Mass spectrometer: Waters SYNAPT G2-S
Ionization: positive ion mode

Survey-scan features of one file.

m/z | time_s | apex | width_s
771.540 | 694 | 4.2e2 | 4
280.270 | 694 | 3.8e2 | 2
417.345 | 694 | 2.7e2 | 7
770.135 | 694 | 2.5e2 | 2
177.134 | 694 | 2.4e2 | 2
313.280 | 694 | 2.2e2 | 2
641.558 | 694 | 2.1e2 | 6
645.556 | 695 | 4.6e2 | 3
385.079 | 695 | 4.0e2 | 3
269.273 | 695 | 4.0e2 | 1
516.690 | 695 | 1.8e2 | 7
301.290 | 695 | 4.8e2 | 2
136.065 | 695 | 3.6e2 | 13
606.559 | 695 | 2.6e2 | 5
373.315 | 695 | 2.1e2 | 2
508.018 | 696 | 3.8e2 | 2
170.133 | 696 | 3.3e2 | 2
461.190 | 696 | 3.0e2 | 4
305.251 | 696 | 2.1e2 | 3
308.215 | 696 | 2.1e2 | 4
395.328 | 696 | 2.0e2 | 4
399.335 | 696 | 2.0e2 | 5
551.511 | 696 | 4.0e2 | 2
350.262 | 696 | 3.8e2 | 1
89.061 | 696 | 3.0e2 | 2
645.564 | 696 | 2.8e2 | 2
385.245 | 696 | 2.7e2 | 8
503.284 | 696 | 2.6e2 | 4
199.184 | 696 | 2.3e2 | 5
1023.396 | 696 | 1.7e2 | 2
787.511 | 696 | 1.6e2 | 3
513.383 | 696 | 4.6e2 | 7
913.585 | 696 | 3.1e2 | 7
343.237 | 696 | 2.8e2 | 11
319.234 | 696 | 2.3e2 | 4
345.246 | 696 | 1.7e2 | 2
385.074 | 696 | 5.1e2 | 3
461.335 | 696 | 4.6e2 | 4
301.294 | 696 | 4.3e2 | 3
140.005 | 696 | 3.5e2 | 15
